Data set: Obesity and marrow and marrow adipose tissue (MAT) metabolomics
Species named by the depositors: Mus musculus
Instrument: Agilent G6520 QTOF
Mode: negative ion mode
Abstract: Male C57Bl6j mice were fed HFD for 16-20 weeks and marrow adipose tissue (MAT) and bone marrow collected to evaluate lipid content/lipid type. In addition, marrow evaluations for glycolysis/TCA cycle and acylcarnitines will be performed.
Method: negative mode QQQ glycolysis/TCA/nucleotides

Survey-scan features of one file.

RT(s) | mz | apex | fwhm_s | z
1628 | 494.975 | 2.4e3 | 10 | -
1628 | 445.245 | 1.7e3 | 20 | -
1629 | 501.271 | 3.0e3 | 177 | -
1629 | 517.286 | 2.2e3 | 61 | -
1629 | 480.975 | 1.8e3 | 21 | -
1630 | 248.976 | 7.3e4 | 32 | 1
1630 | 407.285 | 5.5e3 | 73 | -
1631 | 530.320 | 2.2e3 | 8 | -
1633 | 502.270 | 1.8e3 | 37 | -
1633 | 491.275 | 1.7e3 | 47 | -
1635 | 227.204 | 2.0e3 | 20 | -
1635 | 155.949 | 1.7e3 | 27 | -
1636 | 265.151 | 4.2e3 | 16 | -
1637 | 421.231 | 8.6e3 | 17 | 1
1637 | 515.288 | 2.8e3 | 168 | -
1638 | 253.221 | 1.9e3 | 12 | -
1639 | 346.881 | 1.9e3 | 112 | -
1639 | 180.992 | 1.8e3 | 243 | -
1640 | 241.220 | 1.9e3 | 24 | -
1641 | 293.183 | 2.7e3 | 15 | -
1641 | 257.822 | 1.8e3 | 171 | -
1641 | 365.893 | 1.6e3 | 113 | -
1642 | 297.157 | 3.2e3 | 12 | 1
1644 | 311.173 | 8.6e3 | 13 | 1
1644 | 256.240 | 3.2e3 | 38 | -
1644 | 663.354 | 1.9e3 | 6 | -
1644 | 255.825 | 1.8e3 | 173 | -
1646 | 325.188 | 6.5e3 | 12 | 1
1646 | 281.252 | 1.6e3 | 21 | -
1648 | 585.349 | 4.2e3 | 15 | 1
1648 | 284.272 | 2.1e3 | 22 | -
1649 | 621.327 | 4.8e3 | 14 | 1
1649 | 339.204 | 1.7e3 | 12 | -
1654 | 119.019 | 1.8e3 | 133 | -
1656 | 253.021 | 1.7e3 | 23 | -
1657 | 486.258 | 1.8e3 | 232 | -
1662 | 517.286 | 2.1e3 | 70 | -
1665 | 276.935 | 1.8e3 | 33 | -
1672 | 327.021 | 3.6e3 | 327 | -
1673 | 502.264 | 1.8e3 | 78 | -
1679 | 331.105 | 1.9e3 | 43 | -
1681 | 345.093 | 4.8e3 | 318 | -
1685 | 329.096 | 1.8e3 | 285 | -
1688 | 253.019 | 1.6e3 | 15 | -
1690 | 259.924 | 1.7e3 | 40 | -
1694 | 473.272 | 1.7e3 | 42 | -
1696 | 388.136 | 2.2e3 | 213 | -
1700 | 316.067 | 1.7e3 | 83 | -
1714 | 250.984 | 1.9e3 | 129 | -
1721 | 488.283 | 2.3e3 | 129 | -
1722 | 341.036 | 1.7e3 | 146 | -
1723 | 194.908 | 2.4e3 | 24 | -
1723 | 212.933 | 1.7e3 | 126 | -
1725 | 347.092 | 2.4e3 | 234 | -
1730 | 403.000 | 1.6e3 | 209 | -
1734 | 280.986 | 2.0e3 | 152 | -
1739 | 316.065 | 1.7e3 | 20 | -
1739 | 517.284 | 1.6e3 | 36 | -
1742 | 331.105 | 1.8e3 | 76 | -
1744 | 130.994 | 1.7e3 | 424 | -
1750 | 119.020 | 1.7e3 | 78 | -
1755 | 529.294 | 1.9e3 | 107 | -
1757 | 290.910 | 1.9e3 | 281 | -
1760 | 250.982 | 1.7e3 | 26 | -
1781 | 316.066 | 1.7e3 | 220 | -
1786 | 250.984 | 1.7e3 | 9 | -
1787 | 489.284 | 2.5e3 | 11 | -
1806 | 284.271 | 1.8e3 | 210 | -
1814 | 330.975 | 1.9e3 | 9 | -
1820 | 330.979 | 2.6e3 | 121 | -
1821 | 211.934 | 1.9e3 | 249 | -
1826 | 212.932 | 1.6e3 | 133 | -
1839 | 380.982 | 2.0e3 | 20 | -
1866 | 250.983 | 1.7e3 | 94 | -
1879 | 461.270 | 2.3e3 | 7 | -
1899 | 211.934 | 1.7e3 | 149 | -
1902 | 248.046 | 2.0e3 | 281 | -
1945 | 327.021 | 2.5e3 | 154 | -
2092 | 327.023 | 1.8e3 | 8 | -
